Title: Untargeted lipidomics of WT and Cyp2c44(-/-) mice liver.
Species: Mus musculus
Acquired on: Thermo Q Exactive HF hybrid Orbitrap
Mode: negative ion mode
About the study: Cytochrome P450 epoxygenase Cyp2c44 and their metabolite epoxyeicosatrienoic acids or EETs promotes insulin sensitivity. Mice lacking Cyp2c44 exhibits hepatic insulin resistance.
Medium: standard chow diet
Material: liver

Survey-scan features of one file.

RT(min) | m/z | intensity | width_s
8.98 | 691.6607 | 6.6e5 | 8
8.98 | 749.7028 | 6.5e5 | 7
8.98 | 761.7036 | 5.3e5 | 10
8.98 | 805.7263 | 3.5e5 | 8
8.98 | 787.7200 | 2.2e5 | 10
8.98 | 757.7084 | 2.1e5 | 5
8.98 | 820.7470 | 2.0e5 | 17
8.98 | 549.5260 | 1.9e5 | 8
8.98 | 719.6565 | 1.8e5 | 8
8.98 | 1559.1793 | 1.8e5 | 7
8.98 | 1161.7372 | 1.7e5 | 4
8.98 | 830.7695 | 1.7e5 | 8
8.98 | 735.6858 | 1.7e5 | 6
8.98 | 645.6197 | 1.4e5 | 7
8.98 | 649.6140 | 1.4e5 | 10
8.98 | 705.6419 | 1.2e5 | 12
8.98 | 835.7388 | 1.1e5 | 12
8.98 | 831.7430 | 9.7e4 | 6
8.98 | 568.5311 | 9.7e4 | 4
9.00 | 1072.7383 | 5.9e5 | 5
9.00 | 763.7192 | 5.2e5 | 13
9.00 | 1213.7684 | 3.9e5 | 5
9.00 | 769.6192 | 2.9e5 | 7
9.00 | 897.6341 | 2.4e5 | 6
9.00 | 207.4122 | 2.0e5 | 6
9.00 | 1557.2316 | 2.0e5 | 7
9.00 | 1553.2024 | 1.9e5 | 7
9.02 | 1529.2032 | 8.6e5 | 5
9.02 | 885.6403 | 6.9e5 | 10
9.02 | 743.6002 | 5.0e5 | 5
9.02 | 866.6293 | 4.1e5 | 6
9.02 | 1531.2132 | 4.0e5 | 7
9.02 | 200.9083 | 3.4e5 | 5
9.02 | 767.6068 | 1.9e5 | 5
9.04 | 747.7237 | 1.2e6 | 6
9.04 | 600.5134 | 9.5e5 | 3
9.04 | 894.6590 | 9.2e5 | 6
9.04 | 1263.8326 | 8.0e5 | 5
9.04 | 714.5444 | 6.6e5 | 6
9.04 | 777.7346 | 4.6e5 | 10
9.04 | 698.5500 | 4.4e5 | 6
9.04 | 826.6415 | 3.5e5 | 6
9.04 | 713.5368 | 3.0e5 | 5
9.04 | 741.5946 | 2.4e5 | 5
9.04 | 766.5743 | 1.9e5 | 10
9.04 | 1105.7416 | 1.2e5 | 9
9.04 | 791.7118 | 1.2e5 | 11
9.04 | 920.6733 | 1.1e5 | 9
9.06 | 797.5896 | 1.1e6 | 9
9.06 | 886.5545 | 5.9e5 | 14
9.06 | 1048.7387 | 5.8e5 | 7
9.06 | 872.6375 | 5.2e5 | 6
9.06 | 850.5625 | 4.4e5 | 12
9.06 | 826.5613 | 3.9e5 | 11
9.06 | 1074.7513 | 3.1e5 | 10
9.06 | 788.5239 | 2.6e5 | 12
9.06 | 1479.9567 | 2.2e5 | 9
9.06 | 740.5620 | 2.0e5 | 6
9.06 | 855.5980 | 2.0e5 | 9
9.06 | 856.6064 | 1.9e5 | 7
9.06 | 807.7418 | 1.5e5 | 19
9.06 | 763.6824 | 1.2e5 | 11
9.06 | 889.7852 | 1.0e5 | 14
9.06 | 239.0927 | 9.5e4 | 26
9.06 | 403.1980 | 8.1e4 | 11
9.08 | 712.5670 | 4.9e5 | 4
9.08 | 732.5546 | 4.8e5 | 5
9.08 | 878.5931 | 3.3e5 | 9
9.08 | 783.6359 | 3.3e5 | 4
9.08 | 1463.9608 | 3.3e5 | 7
9.08 | 936.6707 | 3.1e5 | 6
9.08 | 210.9160 | 2.2e5 | 4
9.08 | 999.7258 | 1.3e5 | 4
9.08 | 245.1033 | 8.7e4 | 20
9.08 | 217.1083 | 8.5e4 | 6
9.10 | 1590.2934 | 6.5e5 | 7
9.10 | 673.6512 | 6.4e5 | 5
9.10 | 872.6840 | 5.3e5 | 4
9.10 | 740.5220 | 1.0e5 | 6
9.12 | 885.5510 | 1.2e6 | 14
9.12 | 803.7502 | 1.1e6 | 8
9.12 | 682.5999 | 9.8e5 | 4
9.12 | 708.6156 | 9.5e5 | 6
9.12 | 807.6130 | 9.1e5 | 4
9.12 | 910.6560 | 8.7e5 | 4
9.12 | 721.6720 | 7.7e5 | 4
9.12 | 1050.7533 | 7.2e5 | 5
9.12 | 912.6709 | 5.3e5 | 4
9.12 | 784.5866 | 4.5e5 | 6
9.12 | 759.7251 | 4.0e5 | 9
9.12 | 764.5216 | 3.5e5 | 14
9.12 | 889.8231 | 3.2e5 | 6
9.12 | 819.7423 | 3.1e5 | 14
9.12 | 1190.7707 | 2.8e5 | 11
9.12 | 849.7914 | 2.4e5 | 11
9.12 | 738.5091 | 2.4e5 | 14
9.12 | 1030.7303 | 2.1e5 | 4
9.12 | 859.7748 | 2.0e5 | 9
9.12 | 843.7827 | 2.0e5 | 6
9.12 | 1163.7541 | 1.9e5 | 4
9.12 | 905.8165 | 1.8e5 | 13
9.12 | 259.1189 | 1.6e5 | 17
9.12 | 833.7998 | 1.5e5 | 5
9.12 | 214.9694 | 1.2e5 | 16
9.12 | 789.5264 | 8.9e4 | 8
9.12 | 1013.7301 | 8.9e4 | 8
9.12 | 935.8266 | 8.7e4 | 11
9.13 | 773.7407 | 1.1e6 | 4
9.13 | 990.7113 | 1.0e6 | 3
9.13 | 565.5568 | 1.0e6 | 4
9.13 | 551.5418 | 1.0e6 | 4
9.13 | 661.6508 | 8.8e5 | 10
9.13 | 405.3018 | 8.1e5 | 11
9.13 | 814.6427 | 6.8e5 | 4
9.13 | 789.7349 | 6.5e5 | 6
9.13 | 845.7982 | 5.7e5 | 4
9.13 | 817.7649 | 5.1e5 | 6
9.13 | 847.7749 | 4.3e5 | 9
9.13 | 255.2332 | 4.1e5 | 42
9.13 | 785.7413 | 3.9e5 | 3
9.13 | 861.7913 | 3.5e5 | 14
9.13 | 791.7490 | 3.3e5 | 10
9.13 | 762.6005 | 2.7e5 | 6
9.13 | 591.5727 | 2.7e5 | 4
9.13 | 761.7385 | 2.6e5 | 6
9.13 | 703.6620 | 2.5e5 | 23
9.13 | 815.7896 | 2.4e5 | 4
9.13 | 901.8228 | 2.4e5 | 4
9.13 | 714.5090 | 2.4e5 | 20
9.13 | 887.8053 | 2.2e5 | 6
9.13 | 863.8083 | 2.2e5 | 6
9.13 | 706.6025 | 2.2e5 | 4
9.13 | 904.8481 | 2.1e5 | 7
9.13 | 1056.7386 | 2.1e5 | 4
9.13 | 1502.2148 | 2.0e5 | 4
9.13 | 833.7572 | 1.9e5 | 14
9.13 | 903.7987 | 1.9e5 | 17
9.13 | 871.8166 | 1.9e5 | 7
9.13 | 845.7587 | 1.8e5 | 13
9.13 | 687.6672 | 1.8e5 | 6
9.13 | 919.8337 | 1.8e5 | 9
9.13 | 917.8170 | 1.8e5 | 9
9.13 | 945.8471 | 1.7e5 | 9
9.13 | 875.8081 | 1.7e5 | 10
9.13 | 577.5574 | 1.7e5 | 5
9.13 | 343.2287 | 1.6e5 | 6
9.13 | 821.7598 | 1.6e5 | 13
9.13 | 873.7880 | 1.5e5 | 12
9.13 | 593.5512 | 1.5e5 | 6
9.13 | 931.8318 | 1.3e5 | 9
9.13 | 878.7910 | 1.2e5 | 13
9.13 | 801.7355 | 1.2e5 | 17
9.13 | 607.5674 | 1.1e5 | 4
9.13 | 605.5898 | 1.0e5 | 4
9.13 | 947.8661 | 9.4e4 | 6
9.13 | 975.8578 | 9.4e4 | 8
9.15 | 691.6965 | 9.0e5 | 4
9.15 | 726.6271 | 5.4e5 | 4
9.15 | 848.6578 | 3.5e5 | 8
9.15 | 829.7656 | 2.5e5 | 4
9.17 | 797.6516 | 1.1e6 | 5
9.17 | 863.6878 | 9.5e5 | 5
9.17 | 704.5591 | 9.2e5 | 5
9.17 | 798.6039 | 9.0e5 | 8
9.17 | 214.4200 | 7.8e5 | 5
9.17 | 925.6642 | 7.0e5 | 5
9.17 | 214.4266 | 4.6e5 | 5
9.17 | 214.6707 | 4.1e5 | 5
9.17 | 844.6086 | 4.0e5 | 3
9.17 | 493.4998 | 1.4e5 | 3
9.19 | 211.1339 | 8.7e4 | 7
9.21 | 207.9161 | 1.1e6 | 6
9.21 | 208.1668 | 5.3e5 | 6
9.21 | 696.6127 | 3.2e5 | 6
9.21 | 819.7826 | 1.4e5 | 15
9.21 | 726.5849 | 1.2e5 | 5
9.23 | 769.6245 | 1.1e6 | 6
9.23 | 787.7574 | 8.8e5 | 5
9.23 | 821.6326 | 8.0e5 | 5
9.23 | 207.9224 | 7.4e5 | 6
9.23 | 899.6469 | 7.4e5 | 6
9.23 | 746.5714 | 6.1e5 | 5
9.23 | 1477.2681 | 5.8e5 | 5
9.23 | 789.7699 | 5.8e5 | 6
9.23 | 758.5928 | 3.8e5 | 6
9.23 | 208.1730 | 3.8e5 | 6
9.23 | 645.5996 | 1.4e5 | 5
9.25 | 1000.7392 | 1.1e6 | 6
9.25 | 654.5610 | 8.8e5 | 5
9.25 | 1026.7533 | 8.6e5 | 6
9.25 | 732.5772 | 5.5e5 | 5
9.25 | 1453.2618 | 4.7e5 | 5
9.25 | 706.5614 | 4.0e5 | 6
9.25 | 618.5803 | 3.6e5 | 5
9.25 | 680.5772 | 3.5e5 | 5
9.25 | 670.5993 | 3.5e5 | 5
9.25 | 681.5779 | 3.5e5 | 5
9.25 | 1076.7677 | 3.3e5 | 7
9.25 | 849.6413 | 1.6e5 | 5
9.27 | 1052.7704 | 9.5e5 | 5
9.27 | 628.5446 | 6.6e5 | 4
9.27 | 802.5619 | 5.7e5 | 8
9.27 | 804.5771 | 4.4e5 | 10
9.27 | 786.6033 | 3.5e5 | 4
9.27 | 791.5440 | 3.4e5 | 11
9.27 | 854.5928 | 3.4e5 | 8
9.27 | 763.5115 | 3.0e5 | 11
9.27 | 808.6231 | 2.8e5 | 8
9.27 | 875.6875 | 2.5e5 | 4
9.27 | 778.5634 | 1.2e5 | 5
9.27 | 223.1341 | 9.0e4 | 33
9.27 | 827.5648 | 8.0e4 | 7
9.29 | 785.6471 | 1.1e6 | 5
9.29 | 913.6639 | 8.5e5 | 6
9.29 | 211.4200 | 8.2e5 | 6
9.29 | 211.4265 | 5.1e5 | 6
9.29 | 211.6707 | 4.0e5 | 5
9.29 | 715.6979 | 3.9e5 | 6
9.29 | 211.6771 | 2.6e5 | 5
9.29 | 1083.7635 | 9.3e4 | 5
9.31 | 888.6706 | 9.5e5 | 5
9.31 | 835.6479 | 7.9e5 | 5
9.31 | 763.7173 | 5.4e5 | 5
9.31 | 1002.7531 | 4.0e5 | 8
9.31 | 782.6082 | 3.7e5 | 6
9.31 | 784.6240 | 3.5e5 | 6
9.31 | 976.7396 | 3.3e5 | 5
9.31 | 801.7712 | 2.2e5 | 10
9.33 | 757.6247 | 9.5e5 | 5
9.33 | 1018.7428 | 9.0e5 | 5
9.33 | 704.6207 | 8.5e5 | 5
9.33 | 733.7429 | 7.4e5 | 4
9.33 | 862.6557 | 7.0e5 | 3
9.33 | 746.5934 | 6.4e5 | 5
9.33 | 593.5883 | 5.4e5 | 6
9.33 | 703.6966 | 5.4e5 | 10
9.33 | 695.5939 | 5.0e5 | 4
9.33 | 730.5757 | 4.9e5 | 5
9.33 | 873.8279 | 4.5e5 | 5
9.33 | 830.5962 | 4.0e5 | 11
9.33 | 915.6903 | 4.0e5 | 5
9.33 | 632.5937 | 3.6e5 | 5
9.33 | 903.8390 | 3.5e5 | 6
9.33 | 889.8192 | 3.4e5 | 3
9.33 | 984.7433 | 3.0e5 | 3
9.33 | 945.8883 | 2.5e5 | 6
9.33 | 931.8704 | 2.5e5 | 6
9.33 | 1010.7609 | 2.4e5 | 4
9.33 | 913.8592 | 2.3e5 | 5
9.33 | 1454.2651 | 2.2e5 | 7
9.33 | 850.5601 | 2.1e5 | 8
9.33 | 745.7079 | 2.1e5 | 6
9.33 | 961.8825 | 2.0e5 | 5
9.33 | 579.5725 | 1.9e5 | 10
9.33 | 289.1297 | 1.9e5 | 13
9.33 | 871.8109 | 1.8e5 | 5
9.33 | 917.8527 | 1.5e5 | 5
9.33 | 729.7128 | 1.4e5 | 12
9.33 | 283.1919 | 1.3e5 | 19
9.33 | 987.8950 | 1.1e5 | 7
9.33 | 887.5578 | 9.7e4 | 7
9.33 | 273.0981 | 8.7e4 | 23
9.33 | 901.8972 | 8.6e4 | 6
9.33 | 375.1667 | 8.4e4 | 33
9.35 | 815.7874 | 9.9e5 | 6
9.35 | 642.5602 | 9.2e5 | 4
9.35 | 800.6181 | 6.9e5 | 5
9.35 | 833.7969 | 6.6e5 | 5
9.35 | 847.8131 | 5.9e5 | 6
9.35 | 607.6049 | 5.0e5 | 11
9.35 | 978.7554 | 4.5e5 | 4
9.35 | 1467.2839 | 4.5e5 | 5
9.35 | 861.8264 | 4.1e5 | 6
9.35 | 891.7184 | 4.0e5 | 6
9.35 | 1493.2969 | 2.8e5 | 5
9.35 | 905.8534 | 1.4e5 | 11
9.35 | 507.5144 | 1.1e5 | 6
9.35 | 986.7571 | 1.0e5 | 7
9.35 | 1017.9070 | 8.8e4 | 7
9.37 | 214.9302 | 8.2e5 | 6
9.37 | 849.6622 | 7.7e5 | 6
9.37 | 215.1807 | 4.4e5 | 6
9.39 | 927.6792 | 7.8e5 | 6
9.39 | 214.9235 | 7.7e5 | 6
9.39 | 831.8202 | 5.1e5 | 8
9.39 | 215.1742 | 4.0e5 | 7
9.39 | 829.8022 | 3.9e5 | 8
9.39 | 1054.7836 | 3.1e5 | 6
9.39 | 728.6410 | 1.9e5 | 5
9.39 | 650.6107 | 1.8e5 | 6
9.41 | 799.6692 | 1.0e6 | 7
9.41 | 709.6096 | 6.5e5 | 5
9.41 | 718.6361 | 3.4e5 | 5
9.41 | 300.9621 | 3.0e5 | 7
9.41 | 724.6469 | 1.3e5 | 10
9.43 | 1483.3071 | 1.1e6 | 3
9.43 | 887.8436 | 4.8e5 | 7
9.43 | 843.8188 | 2.3e5 | 15
9.44 | 1004.7707 | 1.0e6 | 7
9.44 | 1469.9500 | 7.5e5 | 6
9.44 | 1419.9357 | 6.4e5 | 6
9.44 | 1030.7842 | 5.8e5 | 7
9.44 | 670.5809 | 4.1e5 | 5
9.44 | 300.9679 | 3.8e5 | 8
9.44 | 1495.3137 | 3.5e5 | 7
9.44 | 1497.3155 | 2.5e5 | 3
9.44 | 231.9318 | 1.2e5 | 11
9.46 | 803.7868 | 1.0e6 | 6
9.46 | 805.7631 | 5.9e5 | 4
9.46 | 757.7449 | 5.0e5 | 4
9.46 | 885.5509 | 4.5e5 | 7
9.46 | 848.6744 | 3.6e5 | 4
9.46 | 784.6233 | 3.5e5 | 7
9.46 | 722.4713 | 3.4e5 | 4
9.46 | 748.4853 | 3.3e5 | 6
9.46 | 1545.9816 | 3.2e5 | 4
9.46 | 738.6643 | 2.4e5 | 3
9.46 | 214.9691 | 1.3e5 | 9
9.46 | 810.5295 | 1.1e5 | 16
9.46 | 989.9097 | 8.5e4 | 10
9.46 | 549.5622 | 8.1e4 | 7
9.48 | 786.6382 | 9.4e5 | 4
9.48 | 859.8498 | 7.3e5 | 4
9.48 | 857.8339 | 6.4e5 | 8
9.48 | 890.6866 | 6.4e5 | 3
9.48 | 1521.9823 | 5.9e5 | 4
9.48 | 916.7022 | 5.8e5 | 4
9.48 | 1433.9504 | 5.6e5 | 3
9.48 | 745.7452 | 4.7e5 | 8
9.48 | 1012.7740 | 3.1e5 | 4
9.48 | 929.8946 | 3.0e5 | 6
9.48 | 915.8758 | 2.8e5 | 9
9.48 | 901.8586 | 2.6e5 | 4
9.48 | 973.9167 | 1.8e5 | 10
9.48 | 742.5403 | 1.8e5 | 8
9.48 | 535.5461 | 1.5e5 | 7
9.48 | 932.8717 | 1.5e5 | 8
9.48 | 878.5922 | 1.4e5 | 4
9.48 | 955.9083 | 1.4e5 | 4
9.48 | 1465.9737 | 1.3e5 | 3
9.48 | 805.5805 | 1.3e5 | 3
9.48 | 832.6059 | 1.2e5 | 4
9.48 | 851.5657 | 1.2e5 | 6
9.48 | 675.6659 | 9.4e4 | 5
9.48 | 714.5082 | 9.2e4 | 6
9.48 | 664.6282 | 9.1e4 | 4
9.48 | 738.5075 | 9.0e4 | 3
9.48 | 771.7605 | 9.0e4 | 3
9.48 | 788.5248 | 8.8e4 | 4
9.48 | 768.5481 | 8.5e4 | 4
9.50 | 1317.2458 | 1.1e6 | 3
9.50 | 773.7759 | 1.1e6 | 3
9.50 | 634.6100 | 7.1e5 | 5
9.50 | 748.6078 | 6.2e5 | 5
9.50 | 875.8435 | 5.3e5 | 5
9.50 | 671.5942 | 5.1e5 | 5
9.50 | 889.8620 | 4.4e5 | 4
9.50 | 672.5897 | 3.6e5 | 5
9.50 | 871.8500 | 3.5e5 | 5
9.50 | 904.8831 | 2.3e5 | 6
9.50 | 671.6296 | 2.2e5 | 3
9.50 | 735.9811 | 2.0e5 | 5
9.50 | 1057.8057 | 1.9e5 | 5
9.50 | 636.6402 | 1.3e5 | 5
9.50 | 957.9261 | 1.3e5 | 14
9.50 | 1014.7882 | 1.2e5 | 5
9.52 | 1395.9336 | 6.7e5 | 5
9.52 | 887.7241 | 4.2e5 | 7
9.52 | 711.4754 | 1.1e5 | 10
9.54 | 1042.2926 | 6.2e5 | 4
9.54 | 361.9915 | 3.9e5 | 6
9.54 | 1447.7539 | 3.7e5 | 6
9.54 | 1448.1800 | 3.6e5 | 6
9.54 | 362.2422 | 3.4e5 | 6
9.54 | 1042.7927 | 2.5e5 | 4
9.54 | 362.0059 | 1.8e5 | 6
9.56 | 736.4865 | 4.1e5 | 6
9.58 | 1499.9905 | 1.1e6 | 6
9.58 | 1048.2988 | 1.1e6 | 5
9.58 | 720.6502 | 5.2e5 | 6
9.58 | 1523.9960 | 3.4e5 | 5
9.58 | 1032.8022 | 1.5e5 | 5
9.58 | 1062.8114 | 1.1e5 | 5
9.60 | 762.6229 | 1.1e6 | 5
9.60 | 690.1101 | 1.1e6 | 5
9.60 | 699.2069 | 1.0e6 | 5
9.60 | 831.8176 | 8.9e5 | 5
9.60 | 683.6403 | 7.1e5 | 5
9.60 | 1435.9674 | 6.3e5 | 5
9.60 | 845.8344 | 5.5e5 | 6
9.60 | 1461.9797 | 2.4e5 | 5
9.60 | 929.8887 | 2.4e5 | 6
9.60 | 915.8767 | 2.0e5 | 3
9.60 | 1409.9536 | 1.9e5 | 5
9.60 | 726.6642 | 1.6e5 | 5
9.60 | 652.6243 | 1.4e5 | 6
9.60 | 1015.9615 | 1.1e5 | 11
9.60 | 818.8046 | 1.1e5 | 7
9.60 | 789.7712 | 9.0e4 | 6
9.60 | 1030.9869 | 8.6e4 | 14
